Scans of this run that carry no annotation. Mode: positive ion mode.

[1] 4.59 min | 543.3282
(411.2313 5);(443.3165 6);(485.3240 5);(543.3312 100)

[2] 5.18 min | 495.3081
(271.1763 3);(495.3071 100)

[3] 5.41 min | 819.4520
(343.0646 4);(361.0739 20);(819.4506 100)

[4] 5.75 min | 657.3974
(217.0353 7);(481.3673 29);(482.3722 11);(545.1124 4);(657.3974 100)

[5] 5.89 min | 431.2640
(373.2614 22);(431.2628 100)

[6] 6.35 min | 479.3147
(479.3130 100)

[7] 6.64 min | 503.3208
(445.3153 17);(446.3170 3);(465.3396 1);(501.2961 3);(503.3196 100)

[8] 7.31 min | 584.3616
(161.1337 3);(543.2991 3);(543.3399 22);(544.3399 6);(561.3455 100);(562.3512 53);(563.3669 5);(579.3561 25);(580.3604 12)

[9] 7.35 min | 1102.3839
(481.3620 35);(482.3738 9);(499.3812 4);(644.0079 100);(645.0103 11)

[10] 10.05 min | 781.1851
(224.0740 5);(225.0408 5);(268.9991 7);(281.0529 4);(299.0696 7);(342.7685 4);(355.0683 14);(356.0721 12);(357.0719 19);(358.0611 6);(371.1017 5);(373.0930 6);(430.0917 5);(431.0806 5);(781.1884 100)

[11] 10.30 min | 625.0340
(393.9728 3);(455.9879 2);(475.9940 2);(477.9918 4);(540.0069 12);(558.0197 3);(622.0290 100);(623.0316 20)

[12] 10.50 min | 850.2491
(147.0686 6);(149.0461 13);(167.0574 5);(207.0367 5);(221.0856 4);(223.0652 23);(224.0676 13);(225.0475 5);(267.0008 11);(281.0529 15);(283.0527 4);(285.0142 8);(297.0838 7);(299.0640 31);(300.0632 10);(301.0667 4);(341.0177 13);(342.0134 4);(355.0724 100);(356.0737 36);(357.0686 22);(359.0285 23);(360.0344 6);(361.0242 7);(371.1038 25);(372.1061 11);(373.0959 12);(416.0431 5);(418.9947 5);(429.0884 29);(430.0826 5);(431.0836 5);(445.1212 12);(446.1109 6);(447.1158 6);(503.1064 5)

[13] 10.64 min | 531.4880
(307.1096 5);(316.8002 4);(318.7939 7);(363.1749 16);(379.7976 6);(531.4854 100)

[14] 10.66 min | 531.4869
(251.0488 5);(316.8003 9);(361.7930 5);(363.1766 9);(363.7917 9);(408.7828 5);(529.4136 8);(531.4858 100)

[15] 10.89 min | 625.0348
(393.9731 2);(455.9904 2);(475.9955 2);(477.9910 4);(540.0060 11);(558.0190 3);(622.0287 100);(623.0322 20)

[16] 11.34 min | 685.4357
(232.9830 2);(685.4359 100)

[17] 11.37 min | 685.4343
(685.4346 100);(685.5969 1)

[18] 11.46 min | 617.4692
(351.9671 13);(393.9707 15);(476.0015 16);(477.9904 22);(540.0038 47);(559.5158 100);(560.5196 54);(561.5196 11);(615.5844 15)

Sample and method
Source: Mus musculus
Acquired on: maXis
Material: fecal pellet
Extract: 50% methanol
Treatment: control (no stimulation)
Time: post-injection day 1
Genotype: TH-Cre
Method: C18 UHPLC maXis positive
Latitude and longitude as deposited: 34.15 N, 118.14 W
Data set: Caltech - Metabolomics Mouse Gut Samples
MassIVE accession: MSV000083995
